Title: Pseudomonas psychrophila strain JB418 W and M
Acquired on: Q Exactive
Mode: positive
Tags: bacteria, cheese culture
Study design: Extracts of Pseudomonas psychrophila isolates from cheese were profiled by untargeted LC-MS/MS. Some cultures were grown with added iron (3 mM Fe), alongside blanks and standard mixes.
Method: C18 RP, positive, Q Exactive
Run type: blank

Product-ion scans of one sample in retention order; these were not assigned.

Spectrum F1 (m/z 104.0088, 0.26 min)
strong (>30%): 97.0078
medium (5-30%): 60.9871 78.9974 84.9600 99.0036
weak (<5%): 56.9653 58.0657 62.9295

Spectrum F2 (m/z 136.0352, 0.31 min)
strong (>30%): 113.0191 122.0194
medium (5-30%): 53.9397 97.0077 99.0036 126.9557 136.0351
weak (<5%): 55.9349 70.9421 72.9376 76.9333 78.9974 80.9929 86.9733 90.9479 99.1001 104.0088 111.0238 111.9684 117.9599 129.9790

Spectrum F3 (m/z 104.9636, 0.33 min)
strong (>30%): 87.0043 97.0078
medium (5-30%): 60.9870 72.9375 77.9992 78.9974 90.9478 99.0033
weak (<5%): 55.9349 56.9429 58.0657 70.0658 86.0067 95.0493 96.0094 104.9634

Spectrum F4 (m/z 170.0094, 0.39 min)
strong (>30%): 146.9932
medium (5-30%): 58.0657 113.9639 116.9662 132.9777 144.9778 144.9979 165.0044
weak (<5%): 55.9351 72.0809 80.9451 90.9481 96.0814 101.0631 127.9793 131.9743 145.9981 147.9939

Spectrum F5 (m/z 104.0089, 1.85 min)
strong (>30%): 97.0079
medium (5-30%): 60.9871 78.9974 84.9599 99.0034
weak (<5%): 56.9655 58.0658

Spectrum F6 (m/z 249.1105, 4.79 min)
strong (>30%): 79.9604 84.9600 132.1353 186.7777 193.0839 204.9581

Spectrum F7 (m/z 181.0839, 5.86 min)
strong (>30%): 56.9654 116.9721 123.0420 139.9882
medium (5-30%): 57.9354 70.0464 97.9916 113.9640 116.0022 131.9747 134.0126 140.0686 181.0842

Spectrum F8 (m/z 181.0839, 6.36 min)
strong (>30%): 56.9654 97.9918 116.9721 123.0420
medium (5-30%): 57.9353 72.9376 113.9637 116.0020 123.0807 134.0126 139.9880 140.0687 181.0844
weak (<5%): 52.9790

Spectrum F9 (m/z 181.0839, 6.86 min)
strong (>30%): 56.9654 116.9721 123.0419 139.9878
medium (5-30%): 57.9353 97.9916 98.9614 113.9638 116.0022 123.0808 131.9747 140.0684 181.0846
weak (<5%): 50.9220 148.9624 161.0422

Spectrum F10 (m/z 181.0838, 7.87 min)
strong (>30%): 116.9721 139.9879
medium (5-30%): 56.9653 57.9354 98.9616 123.0418 181.0842
weak (<5%): 97.9915 116.0021 134.0132 148.9622

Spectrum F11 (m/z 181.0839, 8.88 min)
strong (>30%): 116.9721 139.9881
medium (5-30%): 98.9617 123.0416 123.0808 181.0842
weak (<5%): 58.9058 60.9181 163.0869
